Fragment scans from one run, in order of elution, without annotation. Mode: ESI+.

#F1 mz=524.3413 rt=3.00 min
409.273:28 360.180:21 326.194:24 313.182:37 312.179:140 311.203:37 310.199:138 263.123:66 261.108:85 249.081:21 245.110:71 233.110:88 229.136:51 217.114:121 215.119:127 214.144:33 213.140:224 211.124:68 201.102:34 198.110:109 197.107:642 186.147:26 185.143:235 183.126:48 173.105:41 170.113:121 169.109:999 136.048:107 120.050:83 116.040:193 110.039:28 86.061:74 72.043:26 70.026:152

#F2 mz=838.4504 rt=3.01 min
838.450:781 821.424:33 742.399:27 741.395:73 610.342:102 609.339:280 596.330:64 595.327:316 594.324:999 582.346:27 581.344:84 578.300:26 577.297:88 512.285:51 497.265:31 484.288:33 462.267:42 440.245:66 428.206:28 399.195:56 366.212:137 365.209:699 342.171:25 338.216:122 337.213:631 268.151:20 252.118:135 245.111:122 240.153:31 231.098:37 230.096:342 217.114:79 211.125:27 183.127:117 155.056:83 70.026:22

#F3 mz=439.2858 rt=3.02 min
439.286:40 327.199:24 326.195:98 325.220:21 324.217:88 230.140:31 229.136:211 212.127:135 211.124:799 184.130:152 183.127:999 126.026:44 116.040:198 98.026:47 86.061:144 70.026:204

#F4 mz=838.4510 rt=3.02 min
838.450:728 821.423:33 742.399:25 741.395:69 610.343:96 609.339:268 596.329:64 595.326:316 594.324:999 582.347:25 581.345:75 578.298:25 577.297:92 512.284:51 497.266:34 484.286:35 462.267:39 440.245:59 428.208:48 399.195:57 366.212:141 365.209:695 342.171:23 338.215:119 337.213:638 268.149:24 252.118:145 246.115:23 245.111:129 240.153:34 231.098:28 230.096:330 217.114:91 211.124:33 183.127:127 155.056:95

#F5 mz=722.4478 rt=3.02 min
722.446:27 480.321:68 479.318:206 451.323:27 441.247:55 440.244:204 381.249:26 380.246:108 360.183:51 284.191:75 283.188:411 256.194:39 255.191:231 245.115:135 244.112:999 227.084:31 211.124:23 197.108:42 169.109:88 147.050:90 143.099:43 142.095:422

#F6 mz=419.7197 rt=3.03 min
400.198:57 399.195:270 371.200:59 366.212:52 365.209:217 342.170:41 338.216:111 337.213:495 302.137:42 285.183:45 284.123:32 253.120:50 252.118:287 246.115:51 245.112:308 240.153:155 231.099:136 230.095:999 224.121:55 218.117:58 217.114:389 214.070:43 213.068:274 211.123:50 184.130:56 183.127:527 156.058:74 155.056:662 138.101:43 133.032:151 127.057:76 120.051:74 116.040:57 86.060:47 71.029:30 70.026:348

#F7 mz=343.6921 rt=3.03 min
312.174:46 311.170:177 310.188:66 295.172:29 294.142:67 274.140:57 249.119:28 230.139:65 229.136:520 218.115:27 217.114:176 215.112:109 214.110:999 198.084:35 197.082:399 186.113:241 183.127:74 170.089:43 169.084:540 157.082:196 156.057:34 155.056:239 154.071:83 152.055:46 142.070:118 140.054:65 139.070:31 127.057:142 120.051:109 116.039:32 115.056:40 113.040:39 112.056:264 110.038:37 86.060:34 70.026:547

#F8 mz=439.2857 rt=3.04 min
439.285:38 327.199:20 326.195:106 325.219:21 324.217:79 230.140:36 229.136:207 213.138:28 212.127:130 211.124:769 185.141:38 184.130:142 183.127:999 126.026:44 116.040:218 98.026:56 86.061:173 70.026:223

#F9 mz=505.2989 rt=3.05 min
250.146:29 249.143:138 230.140:166 229.136:999 183.127:69 137.051:42 136.048:352 86.061:61 70.026:122

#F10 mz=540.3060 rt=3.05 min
538.305:44 537.302:118 523.285:28 519.291:42 509.305:28 440.244:38 426.265:44 417.733:33 410.242:32 409.237:110 391.227:77 365.210:28 325.177:32 316.175:65 312.180:38 309.187:34 308.185:134 294.169:33 230.096:51 228.116:120 216.123:145 215.120:999 211.125:72 201.121:89 200.119:687 199.087:38 195.091:56 183.127:64 183.090:119 169.110:37 167.094:29 155.092:125 141.075:65 126.062:27 86.061:89 70.026:77

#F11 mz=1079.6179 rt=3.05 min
1079.617:720 1062.603:26 1061.605:31 867.485:43 866.484:137 865.483:300 854.493:117 853.490:414 852.487:999 848.463:47 847.473:33 835.474:33 834.479:56 765.435:39 764.433:99 755.432:29 746.423:28 639.354:97 638.352:299 636.372:67 621.344:26 620.341:70 610.355:27 545.292:26 537.302:94 535.322:33 409.238:109 391.227:46 331.149:25 325.176:65 316.174:26 309.189:28 308.185:158 228.116:68 215.120:54 200.119:48

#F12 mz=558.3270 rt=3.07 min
362.188:27 361.185:257 360.182:906 264.127:195 263.124:999 199.123:45 195.091:54 171.125:81 167.093:28 166.062:24 126.025:58 98.026:23 70.026:88

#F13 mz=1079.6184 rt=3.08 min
1079.618:579 867.478:55 866.479:168 865.483:251 855.496:26 854.493:121 853.490:458 852.487:999 848.458:46 847.473:28 837.484:26 835.472:36 834.478:54 765.428:48 764.434:84 755.431:31 746.423:27 639.353:91 638.352:316 636.370:63 621.343:30 620.342:82 545.288:29 538.304:32 537.302:98 535.321:29 427.248:33 409.237:109 391.225:43 331.150:27 325.177:48 316.174:32 308.185:168 228.116:56 215.119:66 200.119:47

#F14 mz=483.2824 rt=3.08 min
440.242:37 426.264:44 421.273:40 410.240:27 409.239:91 392.229:25 391.227:88 365.209:28 316.173:63 313.139:33 312.181:47 309.189:36 308.184:138 294.167:36 230.096:57 229.137:28 216.122:161 215.119:999 212.126:44 212.084:30 211.124:184 199.087:31 195.091:47 184.128:26 183.127:188 171.089:23 169.110:52 167.094:22 126.025:40 120.050:24 116.040:42 101.038:24 98.027:32 86.060:79 84.008:24 70.026:151

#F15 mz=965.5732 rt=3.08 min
965.573:999 947.563:42 853.489:78 852.489:197 755.433:46 753.445:47 752.441:147 751.437:382 734.428:46 733.429:90 723.442:39 707.418:29 651.390:40 650.388:117 639.355:26 638.352:89 632.376:31 620.340:36 541.296:49 537.301:51 522.327:62 504.316:24 444.241:24 440.246:32 421.274:62 409.238:70 391.226:40 331.149:28 326.197:31 316.174:29 308.185:116 244.114:26 230.097:29 215.120:66 211.124:128 183.127:87

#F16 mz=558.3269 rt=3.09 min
362.187:28 361.185:254 360.182:856 305.173:21 264.127:195 263.124:999 229.136:70 206.097:172 199.123:46 195.091:57 171.125:81 167.094:28 166.062:21 126.026:55 98.026:24 70.026:95

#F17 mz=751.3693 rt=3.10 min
751.368:763 589.305:39 588.301:109 491.236:61 490.234:323 489.230:999 462.238:66 461.235:209 392.173:138 390.158:36 374.162:107 361.185:64 360.182:292 343.186:109 342.172:123 327.163:107 326.160:590 298.164:35 293.100:47 264.127:143 263.124:829 262.111:89 261.108:530 234.114:50 233.111:354 229.100:38 209.072:151 198.110:37 197.107:289 181.074:71 169.109:260 166.062:287 136.048:189 120.051:49 72.042:34 70.026:78

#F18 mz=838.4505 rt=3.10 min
838.450:999 822.426:26 821.423:47 742.397:30 741.394:60 610.343:67 609.339:188 596.329:48 595.326:250 594.324:774 581.344:78 578.299:24 577.296:87 541.295:24 512.284:38 497.266:30 484.288:31 462.267:32 440.245:55 399.195:42 366.212:113 365.209:548 338.216:84 337.213:500 326.195:30 252.118:109 245.112:105 244.113:47 240.153:30 231.098:27 230.096:310 229.135:33 217.113:71 211.124:39 183.126:112 155.056:74

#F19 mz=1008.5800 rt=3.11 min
1008.579:672 781.472:116 780.471:438 779.469:999 752.476:46 751.477:95 682.399:63 681.401:265 680.399:665 666.388:37 653.408:52 652.403:129 582.330:61 581.328:166 568.317:118 567.312:341 539.315:49 469.244:49 468.241:242 455.282:43 440.246:39 439.266:37 438.266:117 428.207:77 410.266:34 360.185:33 342.193:33 339.192:162 326.193:68 325.177:95 244.113:38 230.095:154 229.136:42 226.100:124 197.107:42 169.109:34

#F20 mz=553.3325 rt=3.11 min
437.730:35 360.182:850 327.199:167 326.196:842 325.175:20 263.123:999 230.140:110 229.136:761 228.116:63 217.113:20 215.120:22 213.102:22 211.123:29 201.104:52 200.118:271 199.123:45 195.091:93 183.127:27 183.090:45 171.126:76 167.094:51 166.062:25 155.092:59 141.075:32 126.025:92 120.050:26 98.027:32 86.061:50 70.026:136

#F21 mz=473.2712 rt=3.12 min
376.214:36 245.111:86 230.139:166 229.136:999 218.117:69 217.114:368 183.126:56 120.051:109 70.026:229

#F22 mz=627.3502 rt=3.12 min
627.351:143 624.033:25 531.297:35 530.294:93 399.195:44 385.226:30 384.224:254 383.220:999 365.209:36 360.183:23 337.213:72 287.165:67 286.163:434 270.131:50 252.118:53 246.114:40 245.112:193 240.154:27 230.140:134 229.137:963 218.117:40 217.114:241 183.127:42 156.059:24 155.056:268 127.057:56 120.050:32 70.026:64

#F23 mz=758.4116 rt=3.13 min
758.412:80 659.341:31 590.308:26 589.305:139 588.302:348 491.247:71 471.220:38 415.227:39 387.231:44 346.177:28 345.175:187 344.172:999 326.160:40 316.154:23 268.151:94 247.113:45 246.114:21 245.111:122 229.100:56 228.088:32 227.084:260 218.117:25 217.114:173 199.087:87 171.089:27 70.026:30

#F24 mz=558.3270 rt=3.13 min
361.185:182 360.182:635 333.170:31 306.177:22 305.174:131 264.127:128 263.124:671 230.139:43 229.137:357 207.100:100 206.097:999 199.122:33 195.091:36 183.127:23 171.125:54 135.040:51 126.026:34 70.026:71

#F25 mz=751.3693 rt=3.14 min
751.369:260 589.307:59 588.302:296 491.243:88 490.234:112 489.230:337 461.233:72 441.247:62 440.244:191 360.182:113 345.173:85 344.172:999 342.170:68 326.160:269 268.151:111 263.124:300 261.108:221 247.111:75 245.111:175 244.111:72 233.111:145 229.137:322 229.101:95 227.084:356 217.114:256 215.119:122 212.083:142 211.125:64 199.087:134 197.107:162 183.127:63 169.109:143 166.062:104 136.048:83 120.050:67 70.027:108

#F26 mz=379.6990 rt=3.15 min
374.163:48 345.174:49 344.171:262 342.170:45 326.160:107 316.152:61 298.141:35 273.145:42 269.153:42 268.150:265 247.112:57 246.115:97 245.111:519 244.112:62 229.100:223 228.088:60 227.084:469 218.117:178 217.114:999 200.090:42 199.087:333 197.107:105 194.102:42 185.142:36 183.090:163 171.089:219 169.109:129 169.073:144 143.091:288 141.075:88 120.050:185 118.056:203 102.022:97 84.008:71 72.042:209 70.026:327

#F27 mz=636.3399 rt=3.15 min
493.276:26 489.268:21 377.182:86 376.178:293 358.202:63 337.212:20 309.144:25 280.123:34 279.120:191 262.147:31 262.111:126 261.144:152 261.108:674 245.112:30 244.112:60 234.150:35 234.114:163 233.147:163 233.111:999 229.136:46 217.115:23 211.124:55 196.051:23 183.127:57 155.056:22 147.050:25 136.048:97 120.051:151 116.040:116 86.061:34 70.026:85

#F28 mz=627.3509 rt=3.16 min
627.349:124 624.034:89 531.299:33 530.293:99 527.798:43 399.194:54 385.227:29 384.224:250 383.220:952 365.209:49 361.184:50 360.182:132 337.212:75 326.196:49 287.166:62 286.162:424 270.130:47 264.128:44 263.124:114 252.119:55 246.116:90 245.112:245 244.113:66 230.140:154 229.136:999 218.118:113 217.114:337 215.120:45 211.124:50 183.127:88 155.056:267 147.049:33 136.048:43 127.058:62 120.051:73 70.027:116

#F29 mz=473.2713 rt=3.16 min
377.221:27 376.213:69 328.213:39 263.124:34 247.124:58 246.113:22 245.111:115 244.114:27 231.148:24 230.140:144 229.136:999 229.103:22 227.087:28 219.130:98 218.117:92 217.114:404 215.119:26 213.142:28 211.124:101 201.102:22 199.064:84 197.105:62 184.128:58 183.126:229 169.110:49 136.047:28 132.073:32 129.074:25 127.057:26 120.050:241 116.039:63 110.040:38 98.026:22 86.061:87 84.007:23 70.027:242

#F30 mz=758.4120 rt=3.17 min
758.412:59 659.341:25 590.308:20 589.305:111 588.302:293 492.249:22 491.247:75 471.219:37 415.228:37 387.230:39 346.177:26 345.175:187 344.172:999 326.161:39 316.153:27 268.150:102 247.112:55 246.114:23 245.111:134 229.136:55 229.100:62 228.088:36 227.084:299 218.118:27 217.114:191 199.087:104 171.089:34 70.026:45

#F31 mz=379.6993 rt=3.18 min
344.173:191 326.160:110 316.153:67 269.154:54 268.150:214 246.114:69 245.112:497 244.111:150 229.136:71 229.101:192 228.087:68 227.084:355 218.117:148 217.114:999 213.139:85 211.124:75 199.086:329 197.107:90 185.143:109 183.126:61 183.090:170 171.089:210 169.109:162 169.073:136 147.049:86 143.090:229 141.074:85 136.048:75 120.050:223 118.055:164 116.039:80 115.055:57 102.022:79 86.061:77 72.042:168 70.026:362

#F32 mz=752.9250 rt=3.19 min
654.365:206 653.362:452 639.353:101 638.351:265 636.342:148 635.351:168 625.366:64 620.340:74 588.302:322 540.276:89 537.301:89 530.294:112 522.263:86 454.244:103 453.240:375 425.245:106 409.236:68 357.178:62 344.172:737 341.156:69 340.151:333 331.150:58 326.196:102 316.175:141 268.151:60 245.111:86 230.095:86 229.137:317 227.085:163 226.100:183 217.115:111 216.122:152 215.119:999 199.087:59 155.056:59 70.026:76

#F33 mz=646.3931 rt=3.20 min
646.392:127 532.329:23 531.326:64 439.285:35 326.196:80 324.215:20 322.184:112 321.180:531 294.186:91 293.184:494 275.171:61 229.137:98 217.113:24 212.127:22 211.124:206 208.088:48 207.104:27 184.130:20 183.127:134 181.093:123 180.090:999 116.040:30 70.026:25

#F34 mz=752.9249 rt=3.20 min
655.363:51 654.363:164 653.363:397 639.353:84 638.350:250 637.341:56 636.343:124 635.351:133 625.367:63 620.341:78 588.301:136 540.276:94 537.301:77 530.297:60 523.261:57 522.265:74 454.239:94 453.241:322 426.239:52 425.245:104 409.236:62 357.179:54 344.171:280 341.149:64 340.151:308 326.196:72 316.174:140 244.112:66 230.095:83 229.136:207 226.100:187 216.123:115 215.120:999 211.124:51 199.087:50 70.026:75

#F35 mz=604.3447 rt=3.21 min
604.341:61 602.327:50 586.333:49 490.279:57 489.279:160 487.261:71 461.282:64 377.190:51 376.190:210 374.172:83 346.178:82 327.199:49 326.197:260 280.133:126 279.130:644 277.116:135 261.118:180 251.133:227 249.118:191 244.112:55 233.118:49 229.136:265 217.114:62 212.127:98 211.124:638 184.129:67 183.127:658 167.039:90 166.037:999 164.021:110 138.038:109 136.047:64 116.040:176 110.039:200 86.060:66 70.026:131

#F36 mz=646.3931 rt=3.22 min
646.392:105 532.331:20 531.326:53 439.287:28 326.196:63 322.183:97 321.180:466 294.187:79 293.184:440 275.172:58 229.136:63 212.128:22 211.124:165 208.088:45 207.103:28 183.127:124 181.093:116 180.090:999 116.039:36 70.027:22

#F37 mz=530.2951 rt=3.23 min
376.215:22 321.180:44 302.137:45 293.183:50 284.123:65 274.139:30 245.111:33 244.112:32 230.139:143 229.136:999 226.101:21 217.115:48 211.124:25 183.127:68 181.093:27 180.090:250 171.126:24 156.059:61 155.056:425 129.073:20 128.061:28 127.058:318 120.051:99 116.039:33 86.061:34 70.027:118

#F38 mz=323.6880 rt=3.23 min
321.180:103 294.187:22 293.184:120 275.172:25 181.093:117 180.090:999 162.077:22 116.040:148 109.032:40 95.026:20 86.060:28 70.026:52

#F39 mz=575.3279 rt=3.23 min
573.322:158 572.318:302 537.300:113 519.288:53 473.271:47 409.236:131 392.229:40 391.227:133 376.214:70 365.211:39 326.195:58 316.175:100 308.184:193 298.163:161 271.168:59 270.166:279 263.123:79 245.111:92 244.112:41 230.139:118 230.095:58 229.136:838 217.115:115 216.122:150 215.119:999 212.082:53 211.124:120 206.098:47 195.091:43 183.127:105 169.109:36 157.071:171 120.051:43 116.040:52 86.061:82 70.026:120

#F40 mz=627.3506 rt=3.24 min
627.350:119 624.034:138 530.295:50 384.223:123 383.220:520 365.209:46 361.186:65 360.181:399 337.213:57 328.202:57 327.199:410 326.195:439 287.164:40 286.162:240 271.167:70 270.167:112 263.123:219 252.120:51 245.111:143 244.112:59 230.140:269 230.095:43 229.136:999 217.114:163 215.120:60 211.124:47 195.090:43 183.127:95 157.072:121 155.056:168 142.095:132 136.047:40 127.058:42 120.051:42 86.061:54 70.026:118

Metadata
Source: Staphylococcus sp.
Instrument: impact HD
Sample: material: culture extract of skin isolate; extract: SPE HLB, 100% MeOH elution; setting: human skin isolate; medium: TSB
Title: Human Skin Microbiome Isolates
Tags: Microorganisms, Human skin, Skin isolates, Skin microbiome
